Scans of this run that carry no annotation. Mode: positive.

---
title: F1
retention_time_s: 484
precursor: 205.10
mz: [163.9667,115.0581,130.8848,177.0847,96.9592,84.9590]
intensity: [100,31,22,13,9,9]

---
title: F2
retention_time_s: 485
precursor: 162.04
mz: [73.0274,134.0665,116.0728,99.9655,70.0635,144.0664,57.9323,72.0395,133.0625]
intensity: [100,22,20,11,10,8,7,5,4]

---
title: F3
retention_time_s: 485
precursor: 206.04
mz: [164.9003]
intensity: [100]

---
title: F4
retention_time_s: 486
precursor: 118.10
mz: [72.9363,58.0651,89.9377,55.9341,71.9283,59.0726,76.9307,56.9366,59.9324]
intensity: [100,90,44,37,31,21,16,8,7]

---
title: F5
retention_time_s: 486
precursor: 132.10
mz: [90.9024,72.9353,73.9377,62.9280,55.9333,89.9399,71.9294,90.9378,113.9547,56.9336,103.9554,102.9526,90.9441]
intensity: [100,28,19,17,14,14,13,10,9,8,6,5,4]

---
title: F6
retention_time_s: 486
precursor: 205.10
mz: [146.0631,130.9196,149.0266,91.0903,90.9758,81.0658,143.0741]
intensity: [100,95,67,53,53,50,49]

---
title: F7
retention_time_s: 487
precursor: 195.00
mz: [165.0742,136.0492,167.0678,91.0532,121.0596,177.0909,108.0498,81.0315,67.0528,163.0826]
intensity: [100,82,80,74,69,62,32,28,25,20]

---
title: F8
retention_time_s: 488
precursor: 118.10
mz: [72.9363,58.0643,71.9280,55.9332,89.9371,76.9292,59.0719]
intensity: [100,71,41,38,22,21,21]

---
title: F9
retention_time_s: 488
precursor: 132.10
mz: [90.9027,72.9318,90.9399,55.9338,73.9360,89.9372,62.9279,71.9295]
intensity: [100,56,23,21,18,17,17,9]

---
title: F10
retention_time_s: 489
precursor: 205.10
mz: [130.9201,91.0538,55.9337,93.0704,118.0677]
intensity: [100,73,33,21,12]

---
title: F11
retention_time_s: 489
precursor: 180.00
mz: [55.9371]
intensity: [100]

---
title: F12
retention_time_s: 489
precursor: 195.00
mz: [95.0471,79.0520,136.0440,177.0510]
intensity: [100,68,60,34]

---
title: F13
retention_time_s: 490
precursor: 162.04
mz: [73.0275,116.0703,70.0643,98.9609,57.9334,58.9412,98.9680]
intensity: [100,51,12,6,6,4,4]

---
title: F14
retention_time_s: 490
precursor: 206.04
mz: [79.0518]
intensity: [100]

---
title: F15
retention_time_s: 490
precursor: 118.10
mz: [72.9357,58.0639,71.9288,89.9382,55.9337,59.0719,76.9290,55.0542,56.9412,59.9288]
intensity: [100,75,31,22,20,18,15,6,5,5]

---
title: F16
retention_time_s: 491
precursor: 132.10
mz: [90.9023,72.9373,62.9274,90.9422,55.9344,72.9299,73.9375,89.9399,56.9436,71.9327,116.0593]
intensity: [100,24,20,14,13,12,9,7,5,5,4]

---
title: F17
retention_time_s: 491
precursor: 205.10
mz: [149.0230,55.9359,72.9364]
intensity: [100,92,35]

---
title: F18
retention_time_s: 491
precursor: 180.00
mz: [180.0961,180.0667]
intensity: [100,13]

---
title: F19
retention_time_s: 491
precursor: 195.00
mz: [163.0707,151.1048,165.0713,149.0201,77.0399]
intensity: [100,55,43,20,20]

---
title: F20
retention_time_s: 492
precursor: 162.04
mz: [73.0273,116.0731,144.0606,60.9499,143.9579,144.0652,133.0625,57.9364]
intensity: [100,31,7,5,4,4,3,3]

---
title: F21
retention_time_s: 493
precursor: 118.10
mz: [72.9359,58.0652,71.9273,55.9340,89.9387,59.0718,76.9294,100.9392,59.9303,56.9393]
intensity: [100,55,31,25,22,15,11,5,4,3]

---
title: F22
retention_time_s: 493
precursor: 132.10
mz: [90.9026,55.9352,73.9382,71.9296,72.9397,113.9548,62.9288,56.9347,72.9292,89.9418,103.9510,103.9438]
intensity: [100,18,14,12,10,9,9,7,7,5,5,4]

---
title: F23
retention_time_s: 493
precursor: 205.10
mz: [149.0886,56.9631,159.0752,91.0558]
intensity: [100,31,26,20]

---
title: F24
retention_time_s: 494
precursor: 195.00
mz: [135.0497,93.0622,133.0779,121.0230,57.9335,104.9471,163.0700,108.0563]
intensity: [100,83,74,71,65,44,27,22]

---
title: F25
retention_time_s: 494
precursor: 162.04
mz: [73.0278,116.0693,144.0661,57.9351,102.9390,70.0657,72.0442,55.9319]
intensity: [100,32,24,9,9,8,5,3]

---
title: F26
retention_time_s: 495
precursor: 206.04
mz: [206.1081]
intensity: [100]

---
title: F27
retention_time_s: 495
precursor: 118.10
mz: [72.9361,58.0643,71.9281,55.9342,59.0716,89.9389,76.9329,59.9298,76.9257,61.9291]
intensity: [100,75,37,32,19,18,9,8,4,4]

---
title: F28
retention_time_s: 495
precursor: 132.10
mz: [90.9018,72.9333,55.9339,62.9276,73.9365,89.9416,113.9577,71.9275,90.9387,56.9366,62.9793,103.9518]
intensity: [100,38,27,24,18,17,16,16,12,7,4,4]

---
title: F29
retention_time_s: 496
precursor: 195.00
mz: [67.0554,77.0357,79.0560,121.0309,77.0410]
intensity: [100,80,41,34,27]

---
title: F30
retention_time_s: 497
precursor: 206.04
mz: [55.9339]
intensity: [100]

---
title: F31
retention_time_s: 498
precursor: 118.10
mz: [72.9365,58.0652,71.9280,55.9330,89.9379,59.0731,76.9275,56.9420,59.9290,76.9367,55.0554]
intensity: [100,72,42,31,19,18,16,7,6,4,4]

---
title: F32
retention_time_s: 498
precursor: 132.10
mz: [90.9038,72.9357,89.9393,62.9286,90.9389,113.9532,71.9273,55.9330,73.9359,56.9342,103.9535,72.9279]
intensity: [100,21,18,17,15,14,13,10,10,8,8,5]

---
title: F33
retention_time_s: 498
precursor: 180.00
mz: [138.9640]
intensity: [100]

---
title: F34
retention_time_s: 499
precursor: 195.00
mz: [108.0556,149.0679]
intensity: [100,59]

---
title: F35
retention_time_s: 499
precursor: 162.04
mz: [73.0282,116.0720,70.0630,102.9421,143.9646,57.9318]
intensity: [100,36,17,5,4,4]

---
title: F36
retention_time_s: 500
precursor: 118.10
mz: [72.9367,58.0650,71.9290,55.9343,89.9388,59.0727,98.9560,59.9291,76.9291]
intensity: [100,69,34,28,25,11,5,4,3]

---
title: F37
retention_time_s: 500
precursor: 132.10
mz: [90.9033,72.9366,55.9342,62.9275,73.9369,113.9644,89.9400,71.9272,103.9516,100.9330]
intensity: [100,36,26,23,21,11,7,6,5,5]

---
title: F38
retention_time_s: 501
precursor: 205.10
mz: [205.0979,101.0231]
intensity: [100,42]

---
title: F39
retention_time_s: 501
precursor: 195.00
mz: [149.0976,77.0384,79.0554]
intensity: [100,86,73]

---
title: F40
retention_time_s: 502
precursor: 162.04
mz: [73.0276,116.0715,70.0657,57.9298,146.0937,98.9594]
intensity: [100,49,12,7,6,4]

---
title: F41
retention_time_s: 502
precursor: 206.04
mz: [55.9318]
intensity: [100]

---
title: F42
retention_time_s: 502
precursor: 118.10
mz: [72.9364,58.0646,71.9278,55.9344,89.9381,59.0730,59.9283,56.9433,100.9473,98.9604,76.9325,55.0551,58.9505]
intensity: [100,98,43,35,25,21,13,10,5,5,5,4,3]

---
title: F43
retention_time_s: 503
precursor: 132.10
mz: [90.9022,72.9352,55.9337,62.9297,71.9303,89.9388,73.9342,61.9257,113.9544,90.9428]
intensity: [100,27,22,17,14,9,8,8,7,4]

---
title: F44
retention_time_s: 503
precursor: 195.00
mz: [135.0899,163.0744,77.0400,80.0554,79.0539,93.0714,136.0431]
intensity: [100,73,63,38,25,21,17]

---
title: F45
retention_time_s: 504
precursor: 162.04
mz: [73.0275,116.0700,102.9410,134.0624,70.0644,144.0604,72.0433,57.9305,107.0616]
intensity: [100,58,19,15,14,7,6,4,4]

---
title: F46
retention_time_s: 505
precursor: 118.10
mz: [72.9356,58.0645,71.9287,55.9331,89.9404,59.0730,76.9269,59.9341,57.9324]
intensity: [100,77,49,35,31,27,7,5,4]

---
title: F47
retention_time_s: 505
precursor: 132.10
mz: [90.9025,62.9295,72.9357,55.9343,73.9378,72.9284,113.9531,89.9387,71.9294,56.9412,90.9404]
intensity: [100,19,16,15,15,11,11,9,6,4,4]

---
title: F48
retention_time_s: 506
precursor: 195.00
mz: [167.0741,107.0522,77.0382,135.1219,131.0818,121.0564,79.0514,78.0431,137.0856]
intensity: [100,80,68,60,59,57,46,46,30]

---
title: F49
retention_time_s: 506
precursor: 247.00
mz: [205.9225,115.0724,124.0857]
intensity: [100,21,11]

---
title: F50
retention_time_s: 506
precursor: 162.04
mz: [73.0275,116.0698,70.0636,55.9340,58.9413,57.9346]
intensity: [100,77,17,5,4,4]

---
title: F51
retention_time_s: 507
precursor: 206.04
mz: [141.1327,159.9559]
intensity: [100,35]

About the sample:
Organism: Mus musculus
Instrument: ABI Sciex 5600 TripleTOF
Genotype: wild type
Material: serum
Treatment: PCB126
Run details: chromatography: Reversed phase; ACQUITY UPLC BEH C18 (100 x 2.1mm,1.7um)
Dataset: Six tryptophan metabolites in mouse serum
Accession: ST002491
